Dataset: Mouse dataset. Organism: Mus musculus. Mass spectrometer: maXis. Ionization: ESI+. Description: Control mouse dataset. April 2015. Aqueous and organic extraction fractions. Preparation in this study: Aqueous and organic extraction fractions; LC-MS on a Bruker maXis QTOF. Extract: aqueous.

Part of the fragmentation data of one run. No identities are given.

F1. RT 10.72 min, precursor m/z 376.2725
(357.2301 | 259)
(340.2233 | 280)
(339.2193 | 999)
(337.2019 | 369)
(329.1975 | 140)
(322.2120 | 170)
(321.2093 | 878)
(319.1926 | 226)
(312.1907 | 231)
(311.1880 | 556)
(294.1772 | 152)
(293.1797 | 331)
(265.2495 | 134)
(244.1524 | 183)
(223.0468 | 617)
(207.1351 | 142)
(149.0104 | 136)
(135.1167 | 223)
(131.0007 | 559)
(112.9922 | 174)
(112.0256 | 199)
(109.1027 | 139)

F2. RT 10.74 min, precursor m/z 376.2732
(357.2320 | 308)
(343.1744 | 54)
(341.2274 | 56)
(340.2241 | 257)
(339.2204 | 999)
(337.2040 | 87)
(322.2149 | 171)
(321.2094 | 759)
(319.1975 | 76)
(311.1860 | 104)
(293.1691 | 57)
(266.2625 | 60)
(265.2520 | 84)
(251.1246 | 59)
(244.1511 | 160)
(223.0494 | 260)
(149.0113 | 196)
(135.1179 | 159)
(132.0022 | 69)
(131.0013 | 578)
(112.9925 | 87)
(112.0276 | 176)

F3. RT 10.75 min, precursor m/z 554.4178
(413.2556 | 68)
(395.2462 | 73)
(378.2685 | 44)
(377.2762 | 130)
(376.7744 | 571)
(376.2724 | 999)
(375.7684 | 72)
(375.2676 | 127)
(357.2332 | 47)
(340.2225 | 96)
(339.2892 | 96)
(339.2201 | 405)
(321.2097 | 308)
(265.2534 | 42)
(244.1501 | 487)
(223.0483 | 158)
(207.1316 | 181)
(198.1279 | 61)
(197.1207 | 42)
(149.0105 | 108)
(131.0003 | 134)
(112.0277 | 122)

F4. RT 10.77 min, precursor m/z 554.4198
(413.2553 | 94)
(395.2471 | 83)
(377.2767 | 171)
(376.7742 | 430)
(376.2742 | 999)
(375.2635 | 56)
(357.2317 | 177)
(340.2218 | 79)
(339.2870 | 53)
(339.2213 | 589)
(322.2115 | 118)
(321.2082 | 362)
(265.2520 | 61)
(247.2393 | 44)
(245.1534 | 56)
(244.1501 | 483)
(223.0507 | 158)
(207.1328 | 82)
(198.1268 | 63)
(149.0120 | 54)
(131.0020 | 166)
(112.0276 | 130)

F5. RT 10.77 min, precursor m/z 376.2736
(376.2744 | 60)
(358.2335 | 102)
(357.2322 | 243)
(343.2148 | 39)
(341.2228 | 49)
(340.2236 | 205)
(339.2852 | 46)
(339.2199 | 999)
(337.2054 | 51)
(325.2040 | 43)
(322.2123 | 188)
(321.2097 | 844)
(265.2513 | 41)
(247.2419 | 47)
(244.1498 | 131)
(223.0482 | 321)
(207.1325 | 97)
(198.1256 | 36)
(149.0111 | 177)
(131.0008 | 347)
(112.0273 | 150)
(95.0851 | 44)

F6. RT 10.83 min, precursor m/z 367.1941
(367.1941 | 999)
(359.2619 | 100)
(342.2538 | 55)
(329.2354 | 68)
(327.2278 | 73)
(323.2414 | 110)
(317.1967 | 80)
(313.1509 | 63)
(273.1357 | 55)
(259.0975 | 65)
(237.0857 | 63)
(231.0689 | 71)
(219.0710 | 65)
(213.0782 | 54)
(209.0490 | 76)
(179.0360 | 61)
(177.0701 | 52)
(152.0144 | 75)
(145.1010 | 82)
(133.0337 | 55)
(105.0015 | 81)
(97.9657 | 72)

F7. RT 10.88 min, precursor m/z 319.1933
(319.1932 | 999)
(317.1735 | 77)
(277.1433 | 108)
(240.0946 | 61)
(199.1704 | 65)
(197.0862 | 60)
(163.1560 | 62)
(161.1259 | 101)
(157.0119 | 85)
(149.1295 | 71)
(147.0018 | 74)
(135.1174 | 71)
(130.9962 | 62)
(125.9992 | 71)
(123.1139 | 94)
(121.1047 | 87)
(117.0685 | 62)
(115.9750 | 77)
(111.9855 | 61)
(98.9742 | 63)
(95.0887 | 68)
(93.0733 | 63)

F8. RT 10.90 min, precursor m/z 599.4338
(356.2161 | 24)
(355.2151 | 99)
(339.2137 | 34)
(338.2082 | 242)
(337.2040 | 999)
(321.2213 | 21)
(321.1939 | 21)
(320.1965 | 181)
(319.1939 | 779)

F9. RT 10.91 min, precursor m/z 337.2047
(337.2035 | 596)
(321.2074 | 197)
(320.1993 | 218)
(319.1957 | 999)
(225.0392 | 198)
(189.0034 | 233)
(185.0092 | 247)
(182.9907 | 180)
(179.0328 | 178)
(179.0079 | 341)
(176.9872 | 196)
(174.9904 | 255)
(170.9967 | 318)
(166.9924 | 229)
(165.0217 | 181)
(164.9945 | 177)
(156.9849 | 177)
(152.9981 | 178)
(150.9768 | 218)
(142.9986 | 223)
(140.9925 | 179)
(130.9998 | 338)

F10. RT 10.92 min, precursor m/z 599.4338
(355.2146 | 74)
(339.2122 | 29)
(338.2088 | 204)
(337.2049 | 999)
(321.2257 | 22)
(321.2050 | 22)
(320.1979 | 168)
(319.1942 | 761)

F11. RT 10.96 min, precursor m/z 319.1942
(319.1936 | 999)
(317.1759 | 57)
(303.2285 | 67)
(293.1797 | 63)
(281.1470 | 62)
(249.1180 | 48)
(245.2245 | 66)
(241.1072 | 71)
(221.0811 | 81)
(191.1077 | 56)
(190.0555 | 60)
(185.0457 | 56)
(181.0559 | 61)
(175.1470 | 72)
(167.0369 | 59)
(154.0240 | 73)
(147.1155 | 132)
(133.0314 | 78)
(119.0118 | 63)
(110.9746 | 133)
(97.9663 | 63)
(93.0652 | 82)

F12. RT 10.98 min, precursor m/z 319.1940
(319.1940 | 999)
(303.2183 | 43)
(245.2246 | 65)
(199.0657 | 40)
(175.1484 | 55)
(171.0980 | 41)
(168.0421 | 67)
(166.1741 | 62)
(161.1342 | 114)
(161.0615 | 65)
(155.0554 | 42)
(149.1330 | 61)
(147.1153 | 44)
(141.0902 | 41)
(137.1293 | 71)
(135.1152 | 94)
(133.1034 | 70)
(125.0938 | 41)
(119.0851 | 56)
(110.9773 | 88)
(105.0015 | 67)
(97.9662 | 74)

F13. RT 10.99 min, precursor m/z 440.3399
(356.2162 | 63)
(355.2203 | 92)
(341.1960 | 36)
(339.2125 | 84)
(338.2079 | 238)
(337.2044 | 999)
(335.1742 | 45)
(323.1870 | 43)
(320.1971 | 156)
(319.1931 | 932)
(301.2115 | 43)
(219.2081 | 69)
(189.1640 | 43)
(163.1487 | 44)
(151.1071 | 56)
(148.1194 | 49)
(147.1146 | 40)
(135.1147 | 39)
(133.0973 | 51)
(119.0850 | 36)
(111.1157 | 48)
(109.0994 | 68)

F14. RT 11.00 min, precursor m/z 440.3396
(373.2071 | 57)
(356.2108 | 41)
(355.2205 | 155)
(341.1983 | 50)
(339.2205 | 130)
(338.2064 | 225)
(337.2050 | 999)
(321.2108 | 137)
(320.2492 | 54)
(320.1981 | 213)
(319.1938 | 870)
(307.9882 | 39)
(280.0601 | 43)
(245.2193 | 57)
(191.1056 | 39)
(189.1709 | 54)
(181.0584 | 41)
(174.9884 | 59)
(167.0326 | 42)
(137.0976 | 75)
(121.1009 | 58)
(109.0975 | 109)

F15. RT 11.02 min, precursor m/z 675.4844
(675.4780 | 157)
(500.2026 | 65)
(396.2588 | 112)
(373.2129 | 86)
(357.2215 | 116)
(356.2121 | 76)
(355.2153 | 160)
(348.2117 | 80)
(340.2187 | 80)
(339.2196 | 323)
(338.2105 | 229)
(337.2057 | 999)
(333.7329 | 67)
(322.2134 | 88)
(321.2070 | 294)
(320.1946 | 133)
(319.1928 | 630)
(318.1210 | 70)
(316.9343 | 65)
(304.2276 | 66)
(237.0330 | 65)
(117.0771 | 64)

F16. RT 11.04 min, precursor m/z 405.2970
(405.2947 | 249)
(355.2177 | 141)
(353.0526 | 37)
(343.2012 | 43)
(341.2021 | 33)
(339.2125 | 43)
(338.2491 | 36)
(338.2087 | 211)
(337.2033 | 999)
(325.2075 | 47)
(321.1970 | 74)
(320.1955 | 162)
(319.1939 | 808)
(298.2414 | 33)
(291.1487 | 35)
(281.1869 | 35)
(280.1266 | 34)
(205.0840 | 38)
(171.1214 | 36)
(130.0617 | 35)
(125.0137 | 37)
(95.0868 | 47)

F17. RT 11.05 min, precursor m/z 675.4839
(675.4796 | 344)
(673.2722 | 155)
(534.2719 | 127)
(478.3313 | 121)
(405.3091 | 94)
(396.2556 | 155)
(395.2486 | 240)
(370.2176 | 139)
(369.2137 | 249)
(358.1529 | 100)
(355.2144 | 155)
(341.0440 | 106)
(340.2224 | 186)
(339.2180 | 631)
(338.2072 | 121)
(337.2058 | 999)
(322.2154 | 158)
(321.2086 | 575)
(320.1981 | 277)
(319.1928 | 799)
(260.1405 | 97)
(100.9942 | 106)

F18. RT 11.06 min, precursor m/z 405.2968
(405.2914 | 75)
(369.2081 | 74)
(355.2137 | 128)
(343.1881 | 49)
(338.2094 | 258)
(337.2761 | 49)
(337.2048 | 999)
(334.2420 | 47)
(322.2292 | 50)
(320.1960 | 295)
(319.1929 | 816)
(295.1936 | 42)
(289.1316 | 48)
(264.0617 | 47)
(234.0700 | 44)
(199.0356 | 50)
(191.0592 | 46)
(179.1461 | 40)
(153.0052 | 40)
(139.9812 | 42)
(105.0708 | 40)
(104.9545 | 43)

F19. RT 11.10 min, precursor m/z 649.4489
(388.2248 | 31)
(387.2200 | 87)
(373.2040 | 34)
(371.2140 | 46)
(370.2136 | 229)
(369.2092 | 999)
(368.1920 | 54)
(367.1950 | 156)
(367.0740 | 21)
(353.2266 | 44)
(337.2070 | 27)
(319.1895 | 38)
(295.1903 | 24)
(184.0731 | 29)

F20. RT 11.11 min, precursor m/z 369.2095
(369.2105 | 999)
(367.1918 | 140)
(341.1935 | 83)
(337.2108 | 91)
(319.6969 | 65)
(303.1190 | 61)
(291.0369 | 65)
(269.1449 | 59)
(269.1039 | 71)
(257.1078 | 84)
(233.0808 | 75)
(191.0411 | 77)
(189.0457 | 63)
(172.0418 | 83)
(170.9931 | 78)
(163.0238 | 62)
(157.0170 | 60)
(153.0201 | 94)
(135.1240 | 66)
(110.9733 | 135)
(107.0879 | 57)
(98.9723 | 65)

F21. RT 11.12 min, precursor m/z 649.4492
(647.4400 | 41)
(505.1423 | 32)
(466.1421 | 28)
(436.1996 | 31)
(387.2223 | 56)
(373.2081 | 35)
(371.2130 | 49)
(370.2133 | 197)
(369.2096 | 999)
(368.1927 | 55)
(367.1927 | 211)
(355.2476 | 28)
(353.2327 | 70)
(349.2164 | 48)
(337.2017 | 33)
(319.1924 | 44)
(315.1794 | 28)
(311.1901 | 49)
(189.1600 | 30)
(168.0658 | 31)
(129.1011 | 29)
(111.0390 | 28)

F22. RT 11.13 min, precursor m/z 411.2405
(369.2111 | 180)
(367.2042 | 227)
(355.2171 | 171)
(345.2043 | 173)
(340.2214 | 211)
(338.2015 | 256)
(337.2050 | 999)
(323.1912 | 167)
(319.1942 | 635)
(301.1460 | 160)
(291.2712 | 110)
(269.1130 | 112)
(251.0970 | 188)
(246.1460 | 141)
(245.1447 | 124)
(217.0711 | 113)
(196.8573 | 108)
(173.1268 | 112)
(156.0161 | 115)
(145.0107 | 122)
(125.0071 | 124)
(118.9387 | 112)

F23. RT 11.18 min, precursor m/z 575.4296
(573.3312 | 107)
(528.3493 | 129)
(528.1801 | 111)
(470.7421 | 143)
(429.1828 | 191)
(404.2919 | 175)
(369.2162 | 169)
(365.2459 | 133)
(355.2227 | 201)
(348.1038 | 123)
(338.2046 | 392)
(337.2035 | 999)
(332.2328 | 117)
(320.1992 | 141)
(319.1944 | 830)
(300.0519 | 117)
(274.9345 | 109)
(271.1329 | 107)
(218.0896 | 135)
(210.9626 | 107)
(163.0237 | 107)
(136.9307 | 137)

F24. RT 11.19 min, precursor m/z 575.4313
(573.4885 | 61)
(511.1266 | 66)
(415.1768 | 69)
(407.2024 | 67)
(369.2123 | 63)
(355.2163 | 96)
(347.1131 | 66)
(340.2166 | 65)
(339.2173 | 107)
(338.2108 | 185)
(337.2048 | 999)
(337.1372 | 66)
(331.7071 | 71)
(323.1944 | 72)
(321.1949 | 109)
(320.2000 | 203)
(319.1939 | 578)
(307.1986 | 64)
(301.2217 | 85)
(219.2226 | 66)
(201.0031 | 70)
(172.1017 | 61)

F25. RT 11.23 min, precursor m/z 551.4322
(504.3477 | 54)
(478.3235 | 69)
(350.2233 | 56)
(349.2292 | 56)
(345.2115 | 78)
(343.1844 | 62)
(332.2163 | 162)
(331.2135 | 797)
(321.2078 | 77)
(314.2081 | 215)
(313.2038 | 999)
(303.7211 | 57)
(296.1983 | 156)
(295.1944 | 748)
(294.7427 | 57)
(285.3416 | 58)
(285.2297 | 85)
(276.2267 | 105)
(275.2557 | 68)
(257.2482 | 201)
(215.1956 | 90)
(97.0996 | 56)

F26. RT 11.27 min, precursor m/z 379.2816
(379.2827 | 257)
(349.2245 | 75)
(335.2108 | 54)
(333.2405 | 59)
(332.2209 | 48)
(331.2152 | 666)
(316.2203 | 47)
(315.2166 | 86)
(314.9430 | 33)
(314.2086 | 113)
(313.2047 | 999)
(297.2247 | 63)
(297.1909 | 34)
(296.1961 | 96)
(296.0733 | 33)
(295.1934 | 822)
(293.1866 | 36)
(280.2257 | 62)
(279.2136 | 72)
(225.1530 | 37)
(217.9517 | 33)
(169.0502 | 41)

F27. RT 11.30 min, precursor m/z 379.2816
(379.2807 | 170)
(349.2255 | 61)
(333.2318 | 54)
(332.2157 | 96)
(331.2165 | 977)
(323.2188 | 41)
(316.2415 | 53)
(314.2046 | 211)
(313.2046 | 999)
(298.2201 | 41)
(298.1728 | 42)
(297.2245 | 114)
(296.1960 | 130)
(295.1933 | 889)
(280.2107 | 42)
(279.2189 | 76)
(257.1416 | 39)
(209.0592 | 41)
(139.0410 | 39)
(125.0093 | 40)
(124.9915 | 39)
(89.0679 | 44)

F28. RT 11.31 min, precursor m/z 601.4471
(543.3418 | 60)
(381.2312 | 57)
(364.2184 | 182)
(363.2213 | 532)
(347.2149 | 121)
(346.2153 | 293)
(345.2085 | 999)
(344.2017 | 71)
(343.1945 | 429)
(338.2012 | 71)
(337.2042 | 352)
(325.2100 | 348)
(322.2301 | 143)
(321.2291 | 147)
(319.1938 | 290)
(303.2160 | 202)
(302.2151 | 87)
(301.2101 | 157)
(263.2391 | 104)
(239.2388 | 93)
(181.0560 | 84)
(95.0868 | 76)

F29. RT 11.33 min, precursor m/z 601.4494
(364.2218 | 113)
(363.2213 | 245)
(361.2064 | 66)
(347.2122 | 75)
(346.2116 | 136)
(345.2096 | 999)
(343.1905 | 328)
(337.2064 | 255)
(325.2111 | 55)
(321.2264 | 141)
(321.1982 | 81)
(319.1961 | 166)
(303.2216 | 103)
(302.2128 | 56)
(301.2100 | 131)
(263.2383 | 71)
(240.2413 | 68)
(165.1645 | 71)
(165.1206 | 64)
(153.1285 | 56)
(147.1196 | 76)
(115.1108 | 66)

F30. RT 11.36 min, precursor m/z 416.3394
(369.2045 | 143)
(364.2315 | 145)
(359.2275 | 115)
(337.2017 | 244)
(331.2133 | 999)
(331.1386 | 123)
(320.1990 | 111)
(319.1930 | 149)
(314.1985 | 175)
(313.3802 | 117)
(313.2444 | 135)
(313.2022 | 628)
(296.1997 | 137)
(295.1940 | 759)
(291.1490 | 121)
(224.0703 | 113)
(215.1957 | 155)
(199.0626 | 111)
(198.0375 | 139)
(194.9992 | 119)
(161.1362 | 137)
(142.9760 | 117)

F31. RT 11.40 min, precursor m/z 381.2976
(379.2810 | 96)
(363.2180 | 78)
(361.2472 | 140)
(360.2502 | 445)
(334.2350 | 82)
(332.2160 | 209)
(331.2157 | 999)
(318.6978 | 87)
(314.2047 | 312)
(313.2062 | 653)
(311.1820 | 118)
(299.1822 | 120)
(295.1944 | 649)
(280.2218 | 85)
(279.2180 | 113)
(245.1509 | 81)
(239.0980 | 78)
(219.0983 | 120)
(196.1124 | 78)
(136.1183 | 150)
(109.0992 | 77)
(72.8799 | 81)

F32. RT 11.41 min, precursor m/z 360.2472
(360.2503 | 217)
(337.2065 | 297)
(336.2210 | 124)
(334.2378 | 191)
(333.2839 | 140)
(333.2383 | 171)
(331.2171 | 403)
(319.1923 | 999)
(315.2290 | 126)
(314.2037 | 130)
(313.2024 | 289)
(297.2317 | 203)
(295.1930 | 355)
(279.2159 | 152)
(275.9290 | 150)
(251.2114 | 128)
(248.2456 | 124)
(209.1341 | 138)
(205.0842 | 237)
(193.0862 | 126)
(193.0226 | 126)
(124.0144 | 175)

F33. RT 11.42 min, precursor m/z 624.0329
(624.0341 | 28)
(622.0288 | 999)
(558.0178 | 42)
(541.0085 | 20)
(540.0045 | 142)
(477.9886 | 61)
(475.9944 | 50)
(455.9883 | 31)
(415.9729 | 29)
(413.9740 | 25)
(393.9713 | 29)
(369.2104 | 26)
(351.9611 | 23)
(331.9564 | 28)

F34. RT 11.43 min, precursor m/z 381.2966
(381.2959 | 170)
(360.2522 | 400)
(345.2112 | 135)
(337.2051 | 165)
(335.2546 | 131)
(333.2540 | 216)
(333.2173 | 181)
(332.2227 | 485)
(331.2159 | 549)
(323.2261 | 166)
(319.1950 | 142)
(314.2034 | 170)
(313.2033 | 999)
(299.2254 | 181)
(297.2287 | 170)
(296.2000 | 384)
(295.1949 | 900)
(279.2167 | 205)
(211.0727 | 133)
(203.0258 | 133)
(201.0799 | 165)
(184.9809 | 165)

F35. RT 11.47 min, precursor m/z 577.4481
(479.1700 | 125)
(464.4808 | 120)
(415.2787 | 129)
(381.0463 | 157)
(358.2199 | 140)
(357.2290 | 455)
(340.2246 | 494)
(339.2168 | 999)
(337.2016 | 339)
(323.2407 | 210)
(322.2144 | 188)
(321.2100 | 568)
(319.1937 | 247)
(314.2036 | 129)
(313.2025 | 302)
(309.6917 | 127)
(266.8636 | 168)
(239.2339 | 140)
(184.0715 | 129)
(163.0188 | 175)
(110.0701 | 135)
(61.9716 | 155)

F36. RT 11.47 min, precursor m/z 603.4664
(358.2324 | 55)
(357.2304 | 220)
(341.2255 | 48)
(340.2230 | 249)
(339.2200 | 999)
(338.2044 | 29)
(337.2040 | 108)
(325.2121 | 38)
(322.2124 | 159)
(321.2094 | 599)
(320.1981 | 26)
(319.1954 | 59)

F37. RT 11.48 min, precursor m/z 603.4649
(358.2336 | 67)
(357.2315 | 284)
(341.2279 | 34)
(340.2242 | 226)
(339.2196 | 999)
(338.2033 | 21)
(337.2048 | 103)
(325.2120 | 39)
(323.2162 | 32)
(322.2131 | 232)
(321.2093 | 779)
(319.1917 | 93)

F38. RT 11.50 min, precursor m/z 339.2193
(339.2206 | 999)
(322.2086 | 171)
(321.2079 | 663)
(320.2025 | 102)
(308.2224 | 81)
(245.1883 | 102)
(232.1225 | 83)
(189.0060 | 148)
(185.0072 | 103)
(181.0319 | 106)
(177.0639 | 91)
(174.9870 | 85)
(172.0000 | 88)
(169.0156 | 107)
(165.0580 | 106)
(156.9921 | 121)
(144.0226 | 85)
(130.9997 | 146)
(127.1525 | 83)
(126.9618 | 87)
(107.0159 | 81)
(98.9723 | 127)

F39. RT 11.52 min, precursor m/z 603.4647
(358.2353 | 49)
(357.2300 | 227)
(341.2253 | 24)
(340.2234 | 256)
(339.2201 | 999)
(323.2120 | 34)
(322.2109 | 125)
(321.2103 | 696)

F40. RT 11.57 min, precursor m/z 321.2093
(321.2093 | 999)
(319.1954 | 134)
(316.1906 | 110)
(299.2151 | 99)
(287.1522 | 150)
(251.1247 | 147)
(247.2399 | 99)
(241.2094 | 112)
(205.0728 | 121)
(200.0789 | 96)
(181.1578 | 120)
(177.1646 | 109)
(168.0451 | 152)
(165.1603 | 144)
(163.1438 | 177)
(161.1261 | 96)
(143.1008 | 102)
(135.1205 | 174)
(135.0893 | 97)
(110.9786 | 201)
(106.9768 | 155)
(95.0871 | 115)

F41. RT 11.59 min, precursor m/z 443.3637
(441.3062 | 107)
(413.3177 | 100)
(359.2422 | 118)
(358.2312 | 109)
(357.2310 | 323)
(343.2223 | 102)
(340.2245 | 118)
(339.2215 | 999)
(322.2035 | 182)
(321.2123 | 542)
(319.1885 | 111)
(315.1969 | 109)
(307.1539 | 103)
(294.1346 | 112)
(265.2630 | 100)
(247.2430 | 105)
(229.1422 | 107)
(209.2001 | 132)
(208.1450 | 102)
(191.0065 | 107)
(111.1228 | 105)
(93.0733 | 105)

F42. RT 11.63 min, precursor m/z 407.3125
(407.3135 | 69)
(363.2531 | 28)
(358.2317 | 91)
(357.2291 | 229)
(347.1727 | 36)
(341.2219 | 30)
(340.2227 | 196)
(339.2199 | 999)
(327.2292 | 51)
(323.2187 | 63)
(322.2138 | 208)
(321.2086 | 560)
(279.2261 | 28)
(251.1194 | 34)
(201.0846 | 40)
(185.0059 | 28)
(169.0505 | 28)
(161.0149 | 28)
(159.0435 | 35)
(140.0166 | 29)
(133.1003 | 33)
(101.0843 | 33)

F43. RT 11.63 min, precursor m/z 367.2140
(365.1526 | 57)
(357.2333 | 231)
(355.2175 | 72)
(343.2151 | 117)
(340.2215 | 247)
(339.2200 | 999)
(338.8462 | 68)
(337.2108 | 79)
(325.1946 | 70)
(322.2126 | 129)
(322.1271 | 95)
(321.2100 | 784)
(267.1237 | 57)
(223.1536 | 71)
(221.7732 | 73)
(217.0754 | 65)
(214.0817 | 59)
(200.9243 | 60)
(182.9650 | 59)
(147.1101 | 61)
(128.0697 | 65)
(110.0346 | 81)

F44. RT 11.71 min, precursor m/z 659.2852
(659.2854 | 999)
(655.6863 | 52)
(544.8959 | 56)
(508.7362 | 66)
(503.1182 | 55)
(502.1767 | 49)
(486.1923 | 47)
(471.0839 | 49)
(447.6843 | 59)
(421.0864 | 45)
(404.2724 | 52)
(386.9217 | 45)
(377.2455 | 146)
(356.2011 | 45)
(347.2268 | 55)
(345.3285 | 53)
(339.2218 | 72)
(331.2064 | 68)
(329.2327 | 48)
(246.0336 | 57)
(238.0822 | 49)
(227.1853 | 52)

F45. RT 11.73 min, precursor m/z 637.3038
(637.3064 | 594)
(583.2427 | 101)
(582.2460 | 678)
(581.2419 | 999)
(526.1810 | 192)
(525.1798 | 575)
(469.1249 | 139)
(449.1932 | 101)
(449.1469 | 100)
(397.7285 | 106)
(394.0906 | 119)
(393.0826 | 719)
(354.2456 | 129)
(353.2456 | 283)
(338.0248 | 141)
(337.0233 | 482)
(336.0423 | 97)
(327.2196 | 129)
(295.1461 | 125)
(239.0464 | 93)
(189.1546 | 94)
(161.1362 | 92)

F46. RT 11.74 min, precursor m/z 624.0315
(624.0317 | 32)
(622.0295 | 999)
(558.0167 | 40)
(540.0058 | 139)
(477.9890 | 55)
(475.9908 | 40)
(455.9889 | 37)
(415.9661 | 24)
(413.9782 | 21)
(393.9700 | 25)
(331.9562 | 22)

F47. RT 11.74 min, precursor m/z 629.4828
(583.3735 | 106)
(461.6758 | 114)
(367.2340 | 117)
(366.2382 | 236)
(365.2353 | 999)
(364.2225 | 138)
(363.2301 | 141)
(357.2382 | 146)
(348.2311 | 126)
(347.2269 | 727)
(345.2086 | 137)
(339.2191 | 295)
(321.2826 | 109)
(321.2091 | 124)
(309.2296 | 120)
(306.2339 | 135)
(275.1065 | 101)
(265.2503 | 138)
(181.9302 | 100)
(141.1021 | 112)
(135.1227 | 103)
(104.1110 | 201)

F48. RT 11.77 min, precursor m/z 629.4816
(572.3842 | 168)
(571.3760 | 196)
(524.1226 | 178)
(445.1657 | 166)
(386.7006 | 171)
(371.2242 | 251)
(369.2512 | 148)
(366.2399 | 454)
(365.2329 | 949)
(362.1873 | 203)
(348.2304 | 259)
(347.2236 | 999)
(345.2076 | 238)
(337.2098 | 198)
(324.8492 | 178)
(323.2405 | 259)
(321.2086 | 452)
(301.2222 | 249)
(255.1193 | 221)
(252.0767 | 226)
(147.1130 | 148)
(104.1041 | 153)

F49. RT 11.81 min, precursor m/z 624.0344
(624.0340 | 31)
(622.0294 | 999)
(558.0121 | 35)
(541.0153 | 29)
(540.0047 | 122)
(477.9903 | 53)
(475.9973 | 32)
(455.9898 | 27)
(413.9723 | 29)
(393.9668 | 33)

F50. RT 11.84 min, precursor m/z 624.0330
(624.0353 | 31)
(622.0282 | 999)
(558.0157 | 31)
(541.0074 | 38)
(540.0051 | 134)
(477.9896 | 44)
(475.9939 | 45)
(455.9862 | 35)
(415.9708 | 27)
(413.9800 | 22)
(393.9655 | 44)

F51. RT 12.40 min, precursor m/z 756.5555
(756.5565 | 579)
(754.0541 | 46)
(736.1063 | 27)
(698.4866 | 35)
(659.5502 | 29)
(629.6139 | 27)
(583.4972 | 33)
(563.4345 | 29)
(552.7899 | 25)
(549.5040 | 28)
(478.3292 | 69)
(337.1268 | 33)
(195.0003 | 62)
(185.0743 | 52)
(184.0728 | 999)
(183.1187 | 25)
(176.9915 | 27)
(157.0171 | 29)
(146.9799 | 29)
(136.0511 | 28)
(124.9974 | 62)
(118.9279 | 29)

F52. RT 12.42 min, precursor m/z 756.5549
(756.5562 | 332)
(753.5121 | 34)
(698.4885 | 36)
(652.9325 | 22)
(618.8783 | 25)
(577.5219 | 22)
(540.9128 | 26)
(533.3161 | 24)
(492.1260 | 23)
(491.3051 | 21)
(472.8871 | 22)
(404.8169 | 26)
(402.9131 | 22)
(353.0904 | 24)
(339.2972 | 33)
(312.6619 | 28)
(283.3306 | 26)
(195.0030 | 97)
(184.0731 | 999)
(164.9200 | 22)
(146.9771 | 44)
(124.9972 | 63)

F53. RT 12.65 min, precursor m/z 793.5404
(771.6116 | 77)
(750.3978 | 97)
(726.5690 | 152)
(725.5541 | 271)
(669.3847 | 85)
(667.4874 | 115)
(666.4845 | 253)
(633.4150 | 80)
(607.5607 | 140)
(606.5427 | 143)
(605.5561 | 124)
(577.5142 | 98)
(543.4864 | 102)
(542.5001 | 127)
(528.2674 | 76)
(399.0474 | 79)
(275.9655 | 79)
(211.0410 | 88)
(185.0748 | 192)
(184.0719 | 999)
(146.9840 | 132)
(120.9638 | 79)

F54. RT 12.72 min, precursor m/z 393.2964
(393.2913 | 999)
(377.4653 | 89)
(372.2748 | 123)
(371.2627 | 161)
(367.2500 | 84)
(362.7722 | 89)
(362.2763 | 91)
(361.7216 | 131)
(341.7874 | 89)
(331.1786 | 92)
(314.7594 | 86)
(295.2009 | 123)
(271.9664 | 107)
(266.1328 | 92)
(264.2715 | 188)
(220.0194 | 86)
(194.0278 | 86)
(184.9898 | 100)
(184.0766 | 194)
(181.0294 | 97)
(162.9447 | 359)
(98.9724 | 96)

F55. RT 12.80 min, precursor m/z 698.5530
(630.9827 | 92)
(612.4091 | 111)
(577.5427 | 98)
(559.5012 | 96)
(523.4618 | 103)
(518.4242 | 96)
(518.3925 | 135)
(478.3253 | 103)
(467.3161 | 94)
(405.6766 | 98)
(371.2577 | 122)
(282.2842 | 105)
(282.2614 | 90)
(264.2665 | 291)
(186.1230 | 96)
(184.0720 | 999)
(158.9658 | 92)
(146.9850 | 111)
(145.0443 | 107)
(124.9989 | 105)
(117.0945 | 109)
(92.8796 | 96)

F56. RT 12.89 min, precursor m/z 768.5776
(768.5828 | 177)
(766.5978 | 117)
(766.5544 | 85)
(766.4903 | 95)
(766.4242 | 99)
(710.4872 | 99)
(709.5098 | 165)
(627.5303 | 88)
(563.5320 | 130)
(471.3738 | 95)
(467.3080 | 87)
(459.2421 | 114)
(311.2420 | 85)
(265.2592 | 144)
(252.2727 | 91)
(203.1725 | 82)
(195.0007 | 142)
(185.0744 | 95)
(184.0718 | 999)
(164.8026 | 103)
(146.9826 | 129)
(126.0575 | 92)

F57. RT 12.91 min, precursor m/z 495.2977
(495.3013 | 999)
(455.1649 | 92)
(374.8175 | 119)
(371.1852 | 92)
(369.0104 | 94)
(353.2701 | 84)
(330.2739 | 96)
(325.2655 | 91)
(320.3026 | 89)
(316.1841 | 96)
(284.9444 | 124)
(279.9440 | 84)
(192.9592 | 87)
(186.9141 | 101)
(185.0630 | 112)
(184.9872 | 96)
(184.0724 | 147)
(177.0218 | 87)
(171.9741 | 89)
(163.9121 | 110)
(133.9699 | 96)
(123.0920 | 86)

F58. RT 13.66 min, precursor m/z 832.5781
(832.5724 | 97)
(830.5803 | 100)
(806.5532 | 54)
(773.5109 | 81)
(771.4866 | 79)
(768.4714 | 54)
(762.5044 | 65)
(651.5656 | 75)
(651.5264 | 52)
(650.5250 | 85)
(649.5171 | 81)
(647.4939 | 181)
(647.3856 | 54)
(625.5338 | 103)
(575.4963 | 61)
(524.3091 | 53)
(478.3285 | 74)
(391.2142 | 50)
(206.1430 | 58)
(185.0702 | 61)
(184.0726 | 999)
(146.9834 | 152)

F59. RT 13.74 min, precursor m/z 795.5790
(793.5150 | 52)
(781.5411 | 52)
(735.5469 | 96)
(657.5219 | 57)
(654.5604 | 123)
(653.5460 | 160)
(652.5352 | 56)
(651.5345 | 59)
(612.4092 | 45)
(611.4854 | 51)
(536.2385 | 46)
(480.6613 | 46)
(367.3203 | 45)
(358.3341 | 64)
(337.2656 | 61)
(185.0746 | 68)
(184.0737 | 999)
(146.9815 | 149)
(135.1241 | 48)
(108.8479 | 47)
(95.0837 | 50)
(70.0583 | 49)

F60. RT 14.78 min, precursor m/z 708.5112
(708.5082 | 74)
(706.4771 | 69)
(665.4582 | 122)
(664.5871 | 77)
(664.4586 | 486)
(663.4522 | 753)
(609.3816 | 100)
(608.3929 | 393)
(607.3899 | 999)
(553.3367 | 67)
(552.3277 | 460)
(551.3285 | 637)
(497.2708 | 67)
(496.2729 | 403)
(495.2649 | 653)
(474.6512 | 62)
(439.2041 | 232)
(351.2312 | 64)
(342.9185 | 61)
(168.8024 | 61)
(160.9825 | 62)
(147.1037 | 63)

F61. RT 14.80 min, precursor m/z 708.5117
(706.4949 | 97)
(688.9598 | 60)
(665.4620 | 113)
(664.4617 | 437)
(663.4521 | 698)
(658.1158 | 58)
(643.5463 | 84)
(609.4071 | 114)
(608.3947 | 382)
(607.3872 | 999)
(553.3342 | 175)
(552.3323 | 415)
(551.3300 | 649)
(515.2355 | 54)
(497.2854 | 63)
(496.2671 | 294)
(495.2652 | 713)
(439.1989 | 98)
(383.1360 | 81)
(291.1904 | 56)
(215.1523 | 58)
(133.0823 | 53)

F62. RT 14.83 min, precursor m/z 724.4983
(724.4959 | 182)
(707.2009 | 58)
(687.8112 | 59)
(686.4359 | 442)
(685.4371 | 999)
(676.9559 | 56)
(676.1173 | 58)
(670.4523 | 55)
(622.4296 | 52)
(583.3865 | 66)
(554.8611 | 56)
(543.8989 | 55)
(416.7816 | 51)
(407.8908 | 64)
(296.8965 | 56)
(292.8808 | 49)
(249.9204 | 50)
(226.9533 | 49)
(216.9221 | 52)
(207.9993 | 51)
(188.0944 | 55)
(115.0812 | 54)

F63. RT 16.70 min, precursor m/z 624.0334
(624.0317 | 33)
(622.0292 | 999)
(558.0184 | 47)
(540.0059 | 119)
(477.9876 | 60)
(475.9965 | 24)
(455.9850 | 25)
(413.9817 | 21)
(393.9727 | 38)

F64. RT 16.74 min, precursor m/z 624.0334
(624.0336 | 34)
(622.0288 | 999)
(558.0159 | 32)
(540.0043 | 114)
(477.9885 | 50)
(475.9911 | 29)
(413.9765 | 24)
(393.9682 | 27)
(331.9542 | 23)
